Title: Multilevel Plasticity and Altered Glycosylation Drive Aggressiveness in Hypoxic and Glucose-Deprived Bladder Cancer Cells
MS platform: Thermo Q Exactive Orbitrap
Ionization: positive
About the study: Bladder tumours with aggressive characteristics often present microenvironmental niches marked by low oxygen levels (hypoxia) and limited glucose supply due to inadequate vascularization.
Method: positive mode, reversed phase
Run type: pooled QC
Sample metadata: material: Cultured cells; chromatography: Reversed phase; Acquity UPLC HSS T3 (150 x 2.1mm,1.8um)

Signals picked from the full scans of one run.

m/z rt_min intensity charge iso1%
136.0162 3.86 1.7e5 - -
182.9930 3.86 1.2e5 - -
181.0284 3.86 1.2e5 - -
132.5365 3.86 8.9e4 - -
168.1243 3.86 7.5e4 - -
249.1847 3.86 5.8e4 - -
84.0769 3.86 5.4e4 - -
121.9663 3.86 4.6e4 - -
183.9854 3.88 1.4e5 - -
220.1821 3.88 1.0e5 - -
153.9982 3.88 7.3e4 - -
225.0291 3.88 5.6e4 - -
537.1656 3.88 5.5e4 - -
255.9384 3.90 1.8e5 - -
143.0450 3.90 6.6e4 - -
107.0706 3.90 5.5e4 - -
154.9385 3.92 1.2e5 - -
202.2163 3.92 9.4e4 - -
142.9939 3.92 7.4e4 - -
225.1483 3.92 6.1e4 - -
162.0993 3.92 5.4e4 - -
150.0913 3.94 9.2e4 - -
84.0120 3.94 8.6e4 - -
193.1586 3.94 6.8e4 - -
179.0718 3.94 6.5e4 - -
115.9680 3.94 6.4e4 - -
115.9577 3.94 6.4e4 - -
134.0965 3.94 5.7e4 - -
164.1150 3.94 5.2e4 - -
290.2686 3.96 1.8e5 - -
200.1645 3.96 8.7e4 - -
98.5174 3.96 7.8e4 - -
141.9681 3.96 6.4e4 - -
84.0857 3.96 5.6e4 - -
113.9702 3.98 2.3e5 - -
216.1956 3.98 2.2e5 - -
136.0299 3.98 2.1e5 - -
161.0501 3.98 1.6e5 - -
155.0011 3.98 1.6e5 - -
136.0650 3.98 1.4e5 - -
113.9973 3.98 1.4e5 - -
143.0488 3.98 1.3e5 - -
110.0264 3.98 9.1e4 - -
125.9936 3.98 8.5e4 - -
182.9991 3.98 8.4e4 - -
181.1585 3.98 6.3e4 - -
200.0828 3.98 6.1e4 - -
170.1175 3.98 6.0e4 - -
206.1174 3.98 5.6e4 - -
90.5312 3.98 4.8e4 - -
90.0089 4.00 2.4e5 - -
218.1386 4.00 1.5e5 - -
201.1120 4.00 1.3e5 - -
285.1669 4.00 9.2e4 - -
146.0385 4.00 6.6e4 - -
111.5411 4.00 6.2e4 - -
169.0457 4.00 6.0e4 - -
215.1641 4.00 4.8e4 - -
136.0123 4.03 2.1e5 - -
116.0021 4.03 9.8e4 - -
143.0298 4.03 9.4e4 - -
125.9781 4.03 8.7e4 - -
103.9559 4.03 5.7e4 - -
154.9804 4.05 1.5e5 - -
218.9514 4.05 7.9e4 - -
98.5071 4.05 7.3e4 - -
182.9768 4.05 6.5e4 - -
156.9941 4.05 5.2e4 - -
186.9810 4.05 5.0e4 - -
160.0426 4.07 9.8e4 - -
124.0759 4.07 5.9e4 - -
610.1826 4.07 5.3e4 - -
134.0394 4.09 6.6e4 - -
113.9600 4.11 1.7e5 - -
136.0161 4.11 1.5e5 - -
110.0137 4.11 1.0e5 - -
110.0163 4.11 5.8e4 - -
98.5387 4.11 5.1e4 - -
253.0630 4.13 1.6e5 - -
100.0147 4.13 8.1e4 - -
295.9682 4.13 6.7e4 - -
215.1251 4.13 5.9e4 - -
153.0544 4.13 5.6e4 - -
162.9493 4.13 5.5e4 - -
168.1243 4.13 5.5e4 - -
204.1382 4.15 2.2e5 - -
136.0163 4.15 1.6e5 - -
155.0015 4.15 1.4e5 - -
204.1019 4.15 1.0e5 - -
103.0167 4.15 6.0e4 - -
131.0857 4.15 5.7e4 - -
178.9458 4.15 5.5e4 - -
163.4908 4.20 7.3e4 - -
71.9409 4.20 6.4e4 - -
219.9723 4.20 5.5e4 - -
299.9226 4.22 1.2e5 - -
109.0764 4.22 8.4e4 - -
512.4751 4.22 7.2e4 - -
148.4745 4.22 6.1e4 - -
83.0861 4.22 5.9e4 - -
157.9738 4.22 5.9e4 - -
120.5278 4.24 6.2e4 - -
222.9606 4.24 4.7e4 - -
90.0089 4.26 2.5e5 - -
281.1648 4.26 6.4e4 - -
89.0603 4.26 6.3e4 - -
179.0718 4.26 6.2e4 - -
175.1116 4.26 6.1e4 - -
185.1170 4.26 5.7e4 - -
162.0994 4.26 5.6e4 - -
143.1258 4.28 9.1e4 - -
172.1694 4.28 6.6e4 - -
141.1272 4.28 6.4e4 - -
171.1016 4.28 6.0e4 - -
115.9680 4.28 5.5e4 - -
186.9809 4.28 5.0e4 - -
111.9847 4.30 2.6e5 - -
135.9789 4.30 1.6e5 - -
154.4857 4.30 7.7e4 - -
137.0210 4.32 2.0e5 - -
136.0269 4.32 1.9e5 - -
154.9965 4.32 1.5e5 - -
113.9605 4.32 1.4e5 - -
191.1039 4.32 1.1e5 - -
309.9479 4.32 7.6e4 - -
143.0452 4.32 7.5e4 - -
125.9910 4.32 7.1e4 - -
166.0224 4.32 5.8e4 - -
141.9527 4.32 5.6e4 - -
149.0295 4.32 5.5e4 - -
195.9934 4.35 1.4e5 - -
190.1588 4.35 5.9e4 - -
124.0760 4.35 5.8e4 - -
243.9214 4.37 1.1e5 - -
179.1430 4.37 5.5e4 - -
339.1363 4.39 2.0e5 - -
266.1723 4.39 1.6e5 - -
198.1851 4.39 1.4e5 - -
323.1638 4.39 1.1e5 - -
412.2455 4.39 1.1e5 - -
208.1694 4.39 9.3e4 - -
181.1586 4.39 8.6e4 - -
127.9823 4.39 7.6e4 - -
169.0858 4.39 7.0e4 - -
93.0704 4.39 6.3e4 - -
199.0292 4.39 6.1e4 - -
89.5034 4.39 5.6e4 - -
200.0829 4.39 5.5e4 - -
91.0548 4.39 5.4e4 - -
137.0000 4.41 9.1e4 - -
214.0398 4.41 6.6e4 - -
537.1655 4.41 5.2e4 - -
154.9955 4.43 1.5e5 - -
268.0628 4.43 1.0e5 - -
98.5154 4.43 1.0e5 - -
252.0905 4.43 8.8e4 - -
156.1382 4.43 7.0e4 - -
249.1846 4.43 6.8e4 - -
199.1803 4.43 6.6e4 - -
100.0148 4.43 6.6e4 - -
134.0965 4.43 6.5e4 - -
115.9577 4.43 5.8e4 - -
125.9811 4.45 7.1e4 - -
129.1274 4.47 6.8e4 - -
113.9962 4.49 1.4e5 - -
170.1175 4.49 1.3e5 - -
143.0452 4.49 6.2e4 - -
195.1379 4.52 2.4e5 - -
213.1485 4.52 9.0e4 - -
225.1094 4.52 7.7e4 - -
98.5386 4.52 5.4e4 - -
182.9932 4.54 1.2e5 - -
138.0278 4.54 8.5e4 - -
82.0229 4.56 2.4e5 - -
192.1746 4.56 9.7e4 - -
157.0833 4.56 8.8e4 - -
298.9250 4.56 7.8e4 - -
145.9852 4.56 7.2e4 - -
126.9554 4.56 5.7e4 - -
165.0511 4.56 5.5e4 - -
190.1587 4.56 5.3e4 - -
136.0637 4.58 1.5e5 - -
182.9763 4.58 7.7e4 - -
302.9136 4.58 7.4e4 - -
110.0512 4.58 7.4e4 - -
219.1126 4.58 6.0e4 - -
125.9911 4.60 6.4e4 - -
121.9581 4.60 5.6e4 - -
141.9523 4.60 5.1e4 - -
129.9791 4.62 2.7e5 - -
277.1279 4.62 2.2e5 - -
214.1800 4.62 1.6e5 - -
299.1098 4.62 1.3e5 - -
236.1618 4.62 1.0e5 - -
170.1538 4.62 9.9e4 - -
203.0912 4.62 9.3e4 - -
157.0494 4.62 9.2e4 - -
189.1103 4.62 6.6e4 - -
281.1649 4.62 5.9e4 - -
179.1430 4.62 5.7e4 - -
208.9548 4.62 5.5e4 - -
90.0089 4.64 2.6e5 - -
113.9687 4.64 2.1e5 - -
153.0544 4.64 6.2e4 - -
206.1175 4.64 5.5e4 - -
110.5189 4.67 1.4e5 - -
154.9831 4.67 1.3e5 - -
154.9848 4.67 1.0e5 - -
217.0468 4.67 6.7e4 - -
190.1224 4.67 6.5e4 - -
141.0507 4.69 1.3e5 - -
124.0870 4.69 5.6e4 - -
170.9850 4.71 1.9e5 - -
113.9315 4.71 1.4e5 - -
251.1251 4.71 1.4e5 - -
154.9384 4.71 1.2e5 - -
127.9539 4.71 7.5e4 - -
98.4865 4.71 5.6e4 - -
178.9906 4.73 1.6e5 - -
318.8861 4.73 1.1e5 - -
148.4745 4.73 7.7e4 - -
104.0090 4.73 7.3e4 - -
125.9487 4.73 7.0e4 - -
309.9478 4.73 6.1e4 - -
90.0089 4.75 2.7e5 - -
417.8461 4.75 1.2e5 - -
132.5365 4.75 1.0e5 - -
102.0399 4.75 7.3e4 - -
168.1243 4.75 5.9e4 - -
142.9763 4.77 2.4e5 - -
249.9384 4.77 9.8e4 - -
329.9326 4.77 9.3e4 - -
109.9896 4.79 9.2e4 - -
182.9990 4.79 8.2e4 - -
98.5173 4.79 7.2e4 - -
182.9193 4.79 6.2e4 - -
141.9680 4.79 6.0e4 - -
91.0250 4.79 5.9e4 - -
131.0857 4.79 5.8e4 - -
223.9883 4.81 1.2e5 - -
285.8935 4.81 1.1e5 - -
200.0830 4.81 7.4e4 - -
123.0917 4.81 6.3e4 - -
301.2847 4.84 1.3e5 - -
133.0649 4.84 1.1e5 - -
232.9673 4.84 9.3e4 - -
229.8928 4.84 6.8e4 - -
528.4982 4.84 5.7e4 - -
89.0603 4.84 5.1e4 - -
135.9789 4.86 1.6e5 - -
105.4924 4.86 1.1e5 - -
213.9828 4.86 7.7e4 - -
125.9910 4.86 6.6e4 - -
164.1069 4.86 6.6e4 - -
221.9438 4.86 5.7e4 - -
109.0764 4.86 5.5e4 - -
114.0980 4.86 5.3e4 - -
90.0089 4.88 2.8e5 - -
288.9063 4.88 5.8e4 - -
362.3260 4.90 2.8e5 - -
290.2686 4.90 1.5e5 - -
149.1324 4.90 8.3e4 - -
164.1263 4.90 6.4e4 - -
149.0336 4.90 5.0e4 - -
126.9555 4.90 4.9e4 - -
154.4857 4.92 9.4e4 - -
416.8493 4.92 5.6e4 - -
186.2216 4.92 5.6e4 - -
177.0910 4.92 5.5e4 - -
83.0862 4.92 5.1e4 - -
72.0451 4.94 1.1e5 - -
150.0913 4.94 7.5e4 - -
163.4908 4.94 6.6e4 - -
140.0213 4.94 6.1e4 - -
136.0138 4.96 2.1e5 - -
199.1803 4.96 1.9e5 - -
113.9582 4.96 1.9e5 - -
136.0264 4.96 1.8e5 - -
296.9644 4.96 1.3e5 - -
261.1095 4.96 9.2e4 - -
83.0152 4.96 8.8e4 - -
179.9854 4.96 8.7e4 - -
182.9705 4.96 8.6e4 - -
167.1429 4.96 8.0e4 - -
98.5070 4.96 7.4e4 - -
215.1251 4.96 7.2e4 - -
105.0339 4.96 6.8e4 - -
138.0628 4.96 6.6e4 - -
537.1658 4.96 6.4e4 - -
167.9819 4.96 6.1e4 - -
182.9937 4.96 5.5e4 - -
327.9179 4.98 2.5e5 - -
267.0787 4.98 1.3e5 - -
302.1440 4.98 1.1e5 - -
197.0371 4.98 1.0e5 - -
289.9266 4.98 8.0e4 - -
401.8739 4.98 7.0e4 - -
113.9664 5.01 2.2e5 - -
224.0115 5.01 1.2e5 - -
91.0548 5.01 5.0e4 - -
102.0070 5.03 5.4e4 - -
165.9828 5.05 2.2e5 - -
156.1382 5.05 5.8e4 - -
190.1224 5.05 5.7e4 - -
134.0965 5.05 5.7e4 - -
129.1274 5.05 5.6e4 - -
124.0759 5.05 5.3e4 - -
317.1146 5.07 2.4e5 - -
115.9643 5.07 2.1e5 - -
124.0438 5.07 1.5e5 - -
113.9606 5.07 1.2e5 - -
192.9763 5.07 7.2e4 - -
610.1827 5.07 5.3e4 - -
196.0167 5.09 2.7e5 - -
288.2893 5.09 2.5e5 - -
135.9806 5.09 1.2e5 - -
110.0265 5.09 1.0e5 - -
512.4753 5.09 6.5e4 - -
225.1093 5.09 6.4e4 - -
149.0295 5.09 5.6e4 - -
121.9582 5.09 5.2e4 - -
90.0089 5.11 2.5e5 - -
148.4745 5.11 7.0e4 - -
168.1243 5.11 5.4e4 - -
181.1586 5.11 5.1e4 - -
155.0413 5.13 1.2e5 - -
244.2632 5.13 9.8e4 - -
83.0394 5.13 8.6e4 - -
205.9715 5.13 8.0e4 - -
145.9853 5.13 6.6e4 - -
177.0910 5.13 6.2e4 - -
136.0283 5.15 2.3e5 - -
154.9779 5.15 1.5e5 - -
120.5278 5.15 1.1e5 - -
182.9985 5.15 8.9e4 - -
98.5179 5.15 6.9e4 - -
84.0857 5.15 6.3e4 - -
156.9942 5.15 6.1e4 - -
162.0995 5.15 6.0e4 - -
98.5385 5.15 5.0e4 - -
136.0636 5.18 1.6e5 - -
256.2631 5.18 9.2e4 - -
100.0147 5.18 8.3e4 - -
110.0511 5.18 7.7e4 - -
162.9736 5.18 6.7e4 - -
219.9723 5.18 6.4e4 - -
379.0832 5.18 5.7e4 - -
117.0912 5.18 5.4e4 - -
181.9776 5.18 4.9e4 - -
113.9600 5.20 1.1e5 - -
119.0494 5.20 1.0e5 - -
197.1536 5.20 9.7e4 - -
179.1429 5.20 7.1e4 - -
125.9811 5.20 6.5e4 - -
149.0333 5.20 5.5e4 - -
136.0161 5.22 1.8e5 - -
154.9835 5.22 1.2e5 - -
240.0992 5.22 9.8e4 - -
101.9847 5.22 8.3e4 - -
140.4882 5.22 5.6e4 - -
281.1651 5.22 5.5e4 - -
173.0784 5.24 1.4e5 - -
289.5777 5.24 1.1e5 - -
83.5176 5.24 1.1e5 - -
184.0730 5.24 8.2e4 - -
442.2827 5.24 7.3e4 - -
102.0399 5.24 7.3e4 - -
114.0983 5.24 5.7e4 - -
190.1589 5.24 5.3e4 - -
136.0299 5.26 2.3e5 - -
266.1513 5.26 2.3e5 - -
211.1690 5.26 1.1e5 - -
234.2036 5.26 7.3e4 - -
126.0054 5.26 6.3e4 - -
90.5312 5.26 5.8e4 - -
71.9526 5.26 5.7e4 - -
168.1242 5.26 5.7e4 - -
83.0862 5.26 5.1e4 - -
193.1586 5.28 1.3e5 - -
175.1480 5.28 9.1e4 - -
182.9763 5.28 6.2e4 - -
153.0327 5.30 2.7e5 - -
242.2839 5.30 1.5e5 - -
295.9682 5.30 7.0e4 - -
537.1652 5.30 6.4e4 - -
416.8491 5.30 5.9e4 - -
109.0764 5.33 7.2e4 - -
86.0606 5.33 7.1e4 - -
110.0161 5.33 6.7e4 - -
179.0718 5.33 6.4e4 - -
219.1124 5.33 5.7e4 - -
131.0857 5.33 5.5e4 - -
99.0444 5.33 5.4e4 - -
181.1221 5.35 1.7e5 - -
214.2527 5.35 1.4e5 - -
296.9710 5.35 1.1e5 - -
239.1640 5.35 9.9e4 - -
111.5411 5.35 6.4e4 - -
164.1070 5.37 6.8e4 - -
258.0645 5.37 6.7e4 - -
